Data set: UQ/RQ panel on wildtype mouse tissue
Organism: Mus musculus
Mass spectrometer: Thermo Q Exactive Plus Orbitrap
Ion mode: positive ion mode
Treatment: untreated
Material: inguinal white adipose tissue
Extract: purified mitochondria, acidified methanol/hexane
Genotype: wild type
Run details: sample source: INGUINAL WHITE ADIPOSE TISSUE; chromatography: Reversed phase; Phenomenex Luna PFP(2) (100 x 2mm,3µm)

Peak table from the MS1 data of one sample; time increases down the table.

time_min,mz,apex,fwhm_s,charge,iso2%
0.45,881.257,2.3e4,3,-,-
0.45,971.296,2.0e4,1,-,-
0.45,836.554,1.9e4,4,-,-
0.45,701.704,1.7e4,2,-,-
0.45,882.278,4.5e4,4,2,-
0.45,800.234,4.1e4,4,-,-
0.45,890.266,3.9e4,4,-,-
0.45,972.331,2.9e4,4,-,-
0.45,885.755,2.9e4,4,-,-
0.45,629.678,2.6e4,3,1,-
0.45,720.219,2.2e4,2,-,-
0.45,993.336,1.5e4,1,-,-
0.45,849.292,4.2e4,2,-,-
0.45,734.149,2.4e4,2,-,-
0.45,788.290,2.3e4,2,-,-
0.45,887.263,1.6e4,1,-,-
0.45,859.755,1.5e4,3,-,-
0.46,715.180,2.9e4,1,-,-
0.46,949.297,1.7e4,1,-,-
0.46,702.014,1.6e4,1,-,-
0.46,963.796,1.6e4,2,-,-
0.46,735.254,1.6e4,2,-,-
0.46,616.464,1.5e4,3,-,-
0.46,909.261,1.5e4,1,-,-
0.46,719.206,7.0e4,4,-,-
0.46,850.275,2.4e4,3,-,-
0.46,718.282,1.7e4,2,-,-
0.46,813.685,4.5e4,3,-,-
0.46,700.233,3.3e4,3,-,-
0.46,861.334,2.9e4,5,-,-
0.46,708.492,1.8e4,5,-,-
0.46,652.221,1.7e4,1,-,-
0.46,753.186,1.6e4,1,-,-
0.47,940.786,2.2e4,4,-,-
0.47,702.525,2.2e4,3,-,-
0.47,831.300,2.2e4,1,-,-
0.47,844.287,1.8e4,1,-,-
0.47,774.593,1.6e4,3,-,-
0.47,716.546,1.6e4,3,-,-
0.47,642.516,1.6e4,2,-,-
0.47,810.597,7.5e4,4,-,-
0.47,834.600,4.2e4,4,1,-
0.47,860.754,2.2e4,4,1,-
0.47,732.555,2.2e4,2,-,-
0.47,628.503,1.7e4,4,-,-
0.47,600.471,1.7e4,2,-,-
0.47,909.253,1.6e4,1,-,-
0.47,672.523,1.4e4,3,-,-
0.47,758.571,7.6e4,4,1,-
0.47,886.761,7.1e4,4,1,30
0.47,815.700,7.0e4,4,1,-
0.47,787.594,6.1e4,3,-,-
0.47,806.568,5.6e4,4,1,-
0.47,784.584,4.6e4,4,1,-
0.47,808.582,4.0e4,3,1,-
0.47,898.730,3.1e4,2,1,-
0.47,620.439,2.9e4,5,1,-
0.47,722.505,2.3e4,2,-,-
0.47,730.564,1.6e4,1,-,-
0.47,791.573,1.4e4,2,-,-
0.47,914.762,3.5e4,2,-,-
0.47,724.530,3.2e4,3,1,-
0.47,870.700,2.7e4,3,1,-
0.47,952.773,2.1e4,3,-,-
0.47,738.269,1.7e4,1,-,-
0.47,815.239,1.7e4,2,-,-
0.48,774.265,6.9e4,4,-,-
0.48,750.541,4.2e4,3,1,48
0.48,926.759,4.1e4,4,1,-
0.48,746.580,3.5e4,3,1,-
0.48,814.694,2.4e4,2,-,-
0.48,678.271,2.2e4,2,-,-
0.48,752.255,1.8e4,2,-,-
0.48,770.257,1.8e4,2,-,-
0.48,980.806,1.7e4,1,-,-
0.48,844.684,1.4e4,2,-,-
0.48,608.222,5.9e4,2,-,-
0.48,632.191,4.4e4,1,-,-
0.48,640.249,4.4e4,2,1,-
0.48,811.594,4.0e4,3,-,-
0.48,792.570,2.5e4,3,1,-
0.48,835.242,2.3e4,1,-,-
0.48,813.517,2.0e4,2,-,-
0.48,641.242,1.7e4,1,-,-
0.48,719.708,3.3e4,4,1,-
0.48,890.769,2.1e4,4,-,-
0.48,608.381,2.1e4,1,-,-
0.48,701.706,1.7e4,1,-,-
0.48,629.177,6.1e4,4,-,-
0.48,886.265,2.8e4,2,-,-
0.48,892.269,1.6e4,2,-,-
0.48,804.242,1.5e4,1,-,-
0.48,791.733,1.5e4,1,-,-
0.48,652.413,1.4e4,1,-,-
0.49,657.188,2.4e4,2,-,-
0.49,738.155,2.2e4,1,-,-
0.49,722.255,1.9e4,2,-,-
0.49,697.718,1.4e4,2,-,-
0.49,723.210,6.5e4,1,-,-
0.49,600.236,3.8e4,1,-,-
0.49,723.712,1.7e4,1,-,-
0.49,627.189,7.5e4,1,-,-
0.49,724.222,6.9e4,1,-,-
0.49,634.197,6.7e4,1,2,-
0.49,618.142,5.9e4,1,-,-
0.49,651.688,5.1e4,0,-,-
0.49,610.183,4.4e4,2,-,-
0.49,814.260,3.7e4,1,-,-
0.49,675.194,3.4e4,1,-,-
0.49,789.247,3.0e4,1,-,-
0.49,753.743,2.4e4,1,-,-
0.49,724.726,2.4e4,1,-,-
0.49,673.229,7.0e4,1,-,-
0.49,672.717,6.2e4,1,1,-
0.49,701.734,6.1e4,1,-,-
0.49,782.256,5.0e4,1,-,-
0.49,680.703,4.7e4,1,-,-
0.49,872.277,4.6e4,1,-,-
0.49,741.718,4.2e4,1,-,-
0.49,642.684,3.2e4,1,-,-
0.50,710.740,6.8e4,1,-,-
0.50,628.192,5.9e4,1,-,-
0.50,806.297,5.0e4,5,-,-
0.50,633.180,4.8e4,1,-,-
0.50,788.255,3.4e4,1,-,-
0.50,945.343,7.1e4,1,1,-
0.50,731.280,5.9e4,1,-,-
0.50,681.718,5.3e4,1,-,-
0.50,630.709,3.8e4,1,-,-
0.50,750.240,3.6e4,1,-,-
0.50,748.756,7.7e4,1,-,-
0.50,698.271,7.3e4,1,-,-
0.50,978.856,7.1e4,1,-,-
0.50,674.246,6.8e4,1,-,-
0.50,801.804,6.1e4,1,-,-
0.50,914.341,5.2e4,1,-,-
0.50,850.820,4.2e4,1,-,-
0.50,737.067,7.7e4,2,-,-
0.50,969.869,6.7e4,1,-,-
0.50,948.326,5.3e4,1,-,-
0.50,698.260,4.6e4,2,-,-
0.50,758.296,7.5e4,1,-,-
0.50,705.740,4.7e4,1,-,-
0.50,682.227,3.5e4,2,-,-
0.51,609.234,5.3e4,2,-,-
0.51,859.323,5.2e4,1,-,-
0.51,637.704,5.2e4,2,-,-
0.51,756.748,3.6e4,2,-,-
0.51,657.227,3.2e4,1,-,-
0.51,849.850,7.1e4,1,-,-
0.51,990.370,5.7e4,2,-,-
0.51,689.761,5.1e4,2,2,-
0.51,988.399,4.4e4,1,-,-
0.51,741.770,3.9e4,1,-,-
0.51,734.561,3.8e4,2,-,-
0.51,603.530,1.9e4,2,-,-
0.51,855.825,7.0e4,2,-,-
0.51,730.277,6.8e4,1,-,-
0.51,764.222,6.3e4,2,-,-
0.51,939.865,5.9e4,1,-,-
0.51,994.354,5.7e4,2,-,-
0.51,809.312,5.3e4,1,-,-
0.51,768.814,5.2e4,0,-,-
0.51,871.325,3.8e4,1,-,-
0.51,867.812,3.7e4,2,-,-
0.51,625.717,3.3e4,1,-,-
0.51,627.213,3.0e4,1,-,-
0.51,954.734,7.3e4,1,-,-
0.51,622.716,5.2e4,2,-,-
0.51,820.817,5.1e4,1,-,-
0.51,781.302,4.2e4,0,-,-
0.51,669.234,3.3e4,3,-,-
0.51,732.325,6.2e4,1,-,-
0.51,676.719,4.2e4,1,-,-
0.52,837.338,5.8e4,1,-,-
0.52,648.259,5.3e4,1,2,-
0.52,974.862,5.0e4,1,-,-
0.52,898.846,3.9e4,1,-,-
0.52,984.363,3.3e4,1,-,-
0.52,620.435,2.8e4,2,-,-
0.52,847.836,7.0e4,1,-,-
0.52,761.279,6.9e4,2,-,-
0.52,668.741,5.5e4,1,-,-
0.52,761.585,3.0e4,2,-,-
0.52,821.322,4.4e4,1,-,-
0.52,864.822,3.9e4,1,-,-
0.52,985.371,3.6e4,1,-,-
0.52,617.728,6.7e4,2,-,-
0.52,857.832,5.9e4,2,-,-
0.52,867.322,4.3e4,1,-,-
0.52,619.732,4.0e4,2,-,-
0.52,833.286,3.6e4,1,-,-
0.52,903.327,2.6e4,1,-,-
0.52,974.954,4.8e4,2,-,-
0.52,849.322,4.3e4,1,-,-
0.52,637.341,4.2e4,2,-,-
0.52,600.198,3.0e4,1,2,-
0.52,830.296,2.4e4,1,-,-
0.52,746.263,2.1e4,1,-,-
0.52,750.540,2.1e4,1,-,-
0.53,606.187,4.3e4,1,-,-
0.53,811.805,3.7e4,1,2,-
0.53,738.016,3.0e4,1,-,-
0.53,838.308,2.8e4,1,-,-
0.53,601.173,2.7e4,1,-,-
0.53,947.328,2.1e4,1,-,-
0.53,810.586,2.0e4,1,-,-
0.53,928.774,4.5e4,1,-,-
0.53,749.254,4.1e4,1,-,-
0.53,823.144,3.1e4,1,-,-
0.53,780.276,2.7e4,1,-,-
0.53,788.613,2.6e4,1,-,-
0.53,928.322,2.5e4,1,-,-
0.53,634.452,1.8e4,2,-,-
0.53,758.246,4.5e4,1,-,-
0.53,827.177,3.1e4,1,-,-
0.53,709.203,2.4e4,1,-,-
0.53,758.568,2.1e4,1,-,-
0.53,711.199,2.1e4,2,-,-
0.53,678.201,4.3e4,1,-,-
0.53,866.310,2.3e4,1,-,-
0.54,673.115,5.5e4,1,1,-
0.54,860.336,3.9e4,1,-,-
0.54,680.278,2.9e4,1,-,-
0.54,608.035,4.7e4,1,-,-
0.54,688.284,4.3e4,1,-,-
0.54,781.222,3.8e4,1,-,-
0.54,968.357,2.0e4,1,-,-
0.54,778.277,1.9e4,1,-,-
0.54,607.978,1.6e4,1,-,-
0.54,944.373,7.3e4,1,1,69
0.54,784.300,7.1e4,1,1,-
0.54,776.172,5.8e4,1,-,-
0.54,613.121,5.7e4,1,-,-
0.54,608.445,4.8e4,1,-,-
0.54,915.329,4.7e4,1,-,-
0.54,780.315,3.8e4,1,-,-
0.54,606.207,3.3e4,1,-,-
0.54,652.230,3.3e4,2,-,-
0.54,960.336,3.2e4,1,-,-
0.54,884.287,3.2e4,1,1,-
0.54,886.345,2.3e4,1,-,-
0.54,910.317,1.9e4,1,-,-
0.54,608.504,1.9e4,1,-,-
0.54,638.236,1.8e4,1,-,-
0.54,890.307,7.0e4,1,-,-
0.54,682.163,6.9e4,1,-,-
0.54,793.292,6.7e4,1,-,-
0.54,627.251,5.9e4,2,-,-
0.54,612.218,5.7e4,1,-,-
0.54,621.180,5.3e4,1,-,-
0.54,628.192,4.2e4,1,-,-
0.54,664.206,4.1e4,1,-,-
0.54,730.309,4.0e4,1,-,-
0.54,850.212,3.9e4,1,-,-
0.54,692.190,3.8e4,2,-,-
0.54,966.348,3.7e4,1,-,-
0.54,646.194,3.7e4,1,-,-
0.54,652.223,3.3e4,2,-,-
0.54,709.279,3.1e4,1,-,-
0.54,637.131,3.0e4,2,-,-
0.54,972.338,2.7e4,1,-,-
0.54,658.254,2.6e4,1,-,-
0.54,698.133,2.6e4,1,-,-
0.54,814.287,2.0e4,1,-,-
0.54,662.152,2.0e4,1,-,-
0.54,806.275,1.9e4,1,-,-
0.54,620.136,1.8e4,1,-,-
0.54,718.274,1.7e4,0,-,-
0.54,768.266,1.6e4,1,-,-
0.54,705.191,1.6e4,1,-,-
0.55,618.256,7.4e4,1,-,-
0.55,650.204,6.7e4,2,1,-
0.55,803.228,5.6e4,1,-,-
0.55,634.110,4.9e4,1,-,-
0.55,787.241,4.5e4,1,-,-
0.55,618.137,4.3e4,1,-,-
0.55,649.212,3.3e4,1,-,-
0.55,862.229,3.1e4,1,-,-
0.55,796.164,3.0e4,1,-,-
0.55,851.259,2.6e4,1,-,-
0.55,819.208,2.5e4,1,-,-
0.55,695.120,2.5e4,1,-,-
0.55,780.187,2.4e4,1,-,-
0.55,636.104,2.3e4,1,-,-
0.55,783.313,2.3e4,1,-,-
0.55,751.300,2.2e4,1,-,-
0.55,855.178,2.1e4,1,-,-
0.55,853.236,1.6e4,1,-,-
0.55,949.308,1.4e4,1,-,-
0.55,671.215,6.5e4,3,-,-
0.55,688.170,5.5e4,1,-,-
0.55,647.201,5.2e4,1,-,-
0.55,663.216,3.7e4,1,-,-
0.55,834.251,3.7e4,2,1,-
0.55,633.199,2.0e4,1,-,-
0.55,741.151,1.9e4,1,-,-
0.55,754.121,1.4e4,2,-,-
0.55,627.173,2.8e4,2,-,-
0.55,624.153,2.5e4,1,-,-
0.55,607.177,2.3e4,2,-,-
0.55,673.223,1.8e4,3,-,-
0.55,720.241,1.5e4,2,-,-
0.55,833.256,2.1e4,3,-,-
0.55,683.147,1.7e4,2,-,-
0.56,691.201,1.8e4,3,-,-
0.56,851.269,1.6e4,1,-,-
0.56,828.297,1.6e4,3,-,-
0.56,632.198,1.4e4,2,-,-
0.56,635.186,1.4e4,2,-,-
0.57,600.253,4.5e4,4,-,-
0.58,601.256,2.2e4,8,-,-
0.58,759.231,1.8e4,2,-,-
0.58,677.203,1.5e4,1,-,-
0.58,644.238,1.4e4,1,-,-
0.60,833.246,1.7e4,2,-,-
0.60,613.130,1.5e4,1,-,-
0.60,627.254,2.6e4,1,-,-
0.62,612.131,2.1e4,3,-,-
0.62,664.349,1.5e4,2,1,-
0.63,872.724,2.0e4,6,-,-
0.63,834.241,1.8e4,53,-,-
0.63,762.313,1.7e4,4,-,-
0.63,686.283,2.3e4,3,-,-
0.63,658.240,4.8e4,3,1,29
0.63,663.209,1.5e4,2,-,-
0.63,662.199,1.7e4,5,-,-
0.63,759.226,1.5e4,1,-,-
0.64,693.124,1.6e4,3,-,-
0.64,656.227,1.4e4,3,-,-
0.64,750.543,1.7e4,6,-,-
0.64,642.188,1.6e4,2,-,-
0.64,678.481,1.6e4,7,-,-
0.64,685.284,2.4e4,1,-,-
0.64,630.247,2.1e4,1,-,-
0.64,605.211,3.8e4,3,-,-
0.64,611.229,2.4e4,2,-,-
0.64,760.201,1.8e4,2,-,-
0.64,836.539,1.6e4,5,-,-
0.64,792.561,1.6e4,8,-,-
0.65,621.182,3.8e4,2,-,-
0.65,786.612,2.2e4,4,-,-
0.65,613.208,2.9e4,3,-,-
0.65,783.407,2.1e4,2,1,-
0.66,685.187,1.6e4,2,-,-
0.67,616.464,2.5e4,2,1,-
0.67,766.250,4.0e4,2,1,50
0.68,626.202,6.8e4,1,1,54
0.68,785.534,2.6e4,6,-,-
0.69,809.423,1.8e4,2,1,-
0.70,784.527,5.2e4,5,-,-
0.70,785.410,3.1e4,2,1,-
0.70,671.322,1.8e4,2,-,-
0.70,713.263,1.8e4,2,1,41
0.70,647.368,5.0e4,1,1,11
0.70,677.292,2.2e4,2,-,-
0.70,685.308,1.9e4,2,1,-
0.70,661.316,3.3e4,2,1,-
0.70,628.206,2.3e4,1,-,-
0.70,614.163,1.4e4,2,1,-
0.71,604.217,2.8e4,2,-,-
0.72,672.240,1.7e4,2,-,-
0.72,732.550,1.5e4,3,1,-
0.73,780.265,1.5e4,2,1,49
0.74,676.216,1.9e4,3,1,-
0.74,697.145,2.0e4,2,1,57
0.76,812.518,1.4e4,1,-,-
0.79,812.509,1.4e4,8,-,-
0.80,605.549,1.6e4,7,-,-
0.81,680.166,1.4e4,2,1,65
0.81,790.557,2.2e4,16,-,-
0.83,750.540,2.0e4,48,-,-
0.85,841.568,1.4e4,2,1,-
0.86,840.569,2.9e4,3,-,-
0.86,766.545,1.8e4,18,-,-
0.88,812.515,1.8e4,3,-,-
0.88,790.450,4.0e4,1,-,-
0.88,688.584,2.5e4,2,-,-
0.88,768.772,1.7e4,1,-,-
0.88,929.777,1.6e4,22,-,-
0.89,768.829,2.3e4,1,-,-
0.89,768.248,2.2e4,1,-,-
0.89,619.519,1.8e4,2,1,-
0.89,900.748,1.5e4,21,-,-
0.89,824.601,1.4e4,2,1,-
0.89,686.202,2.2e4,208,-,-
0.90,788.624,2.2e4,24,-,-
0.90,610.185,2.1e4,213,-,-
0.94,665.465,6.3e4,3,1,-
0.95,812.510,1.6e4,5,-,-
0.96,810.571,2.2e4,4,-,-
0.99,767.544,1.4e4,5,-,-
0.99,688.520,3.5e4,4,1,-
1.00,766.542,2.9e4,10,-,-
1.00,732.549,2.2e4,5,1,-
1.02,722.505,3.0e4,5,1,-
1.03,679.482,1.6e4,5,-,-
1.05,678.480,3.4e4,6,-,-
1.06,812.511,1.6e4,30,-,-
1.08,634.454,3.4e4,6,1,-
